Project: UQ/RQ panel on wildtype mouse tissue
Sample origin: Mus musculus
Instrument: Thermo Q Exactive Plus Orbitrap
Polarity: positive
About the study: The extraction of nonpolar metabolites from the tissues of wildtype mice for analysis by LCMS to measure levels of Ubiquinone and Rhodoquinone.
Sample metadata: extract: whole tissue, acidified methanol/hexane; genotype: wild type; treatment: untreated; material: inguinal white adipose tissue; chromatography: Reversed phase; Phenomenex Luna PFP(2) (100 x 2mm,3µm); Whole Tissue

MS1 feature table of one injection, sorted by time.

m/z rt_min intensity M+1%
875.8 7.18 1.3e4 -
717.5 7.18 1.2e4 -
743.5 7.18 1.0e4 -
769.6 7.19 1.6e4 -
854.7 7.19 1.5e4 -
684.4 7.19 9.9e3 -
862.8 7.20 3.6e4 -
613.6 7.20 2.6e4 -
943.7 7.20 2.6e4 -
757.5 7.20 1.6e4 -
880.8 7.21 3.7e4 -
877.7 7.22 2.6e4 -
686.4 7.22 2.5e4 -
696.7 7.22 2.4e4 -
836.8 7.22 1.4e4 -
817.6 7.22 1.2e4 -
714.7 7.22 1.0e4 -
698.8 7.22 8.7e3 -
841.7 7.23 3.6e4 -
626.7 7.23 2.9e4 56
646.8 7.23 1.1e4 -
780.6 7.24 1.1e4 -
877.7 7.25 2.1e4 -
661.5 7.25 1.4e4 -
771.6 7.25 1.4e4 -
818.6 7.25 9.2e3 -
706.5 7.25 9.1e3 -
668.6 7.26 3.2e4 -
628.5 7.26 2.5e4 -
601.5 7.26 2.1e4 -
610.6 7.26 1.9e4 -
774.6 7.26 1.6e4 -
697.6 7.26 1.1e4 -
876.8 7.27 1.6e4 -
817.5 7.28 1.1e4 -
657.5 7.31 2.0e4 -
773.6 7.31 1.8e4 -
815.6 7.31 1.7e4 -
843.7 7.31 1.4e4 -
763.5 7.32 1.2e4 -
743.3 7.32 1.0e4 -
955.3 7.33 1.9e4 52
605.5 7.33 1.5e4 -
610.2 7.33 9.3e3 -
928.8 7.34 2.9e4 67
955.8 7.34 2.4e4 60
877.8 7.35 4.0e4 -
685.5 7.35 4.0e4 -
677.5 7.35 3.6e4 13
968.7 7.35 1.4e4 -
852.7 7.35 9.6e3 -
975.8 7.36 2.6e4 63
629.5 7.36 1.7e4 -
992.7 7.36 1.5e4 64
659.5 7.36 1.5e4 -
966.7 7.39 2.3e4 -
601.5 7.39 2.1e4 -
773.6 7.39 2.1e4 75
942.3 7.39 2.0e4 -
619.5 7.39 1.9e4 -
991.7 7.39 1.5e4 -
757.6 7.39 1.4e4 -
657.5 7.40 1.9e4 -
857.7 7.41 2.3e4 -
628.5 7.41 2.1e4 -
668.6 7.41 2.0e4 -
771.6 7.41 1.3e4 -
815.6 7.41 1.2e4 -
765.5 7.41 1.0e4 -
651.5 7.42 3.4e4 -
942.7 7.42 3.1e4 -
901.7 7.42 2.9e4 -
629.5 7.42 2.4e4 -
757.6 7.42 1.8e4 67
730.6 7.42 1.5e4 -
817.6 7.42 1.1e4 -
804.6 7.42 1.1e4 -
643.5 7.42 9.9e3 -
620.5 7.44 4.0e4 -
653.5 7.44 3.3e4 31
700.5 7.44 1.1e4 -
656.5 7.45 1.3e4 -
652.4 7.46 3.5e4 -
965.7 7.46 3.2e4 -
796.6 7.46 9.8e3 -
605.5 7.47 2.2e4 -
929.3 7.47 2.1e4 -
766.6 7.47 2.1e4 -
686.4 7.47 2.0e4 -
771.6 7.47 1.2e4 -
661.5 7.47 1.1e4 -
613.6 7.49 2.7e4 -
981.7 7.49 1.0e4 -
610.6 7.50 2.3e4 53
888.8 7.50 2.1e4 -
930.3 7.51 1.4e4 -
628.5 7.52 2.3e4 -
613.6 7.52 2.0e4 -
916.7 7.53 3.4e4 -
653.5 7.53 2.2e4 -
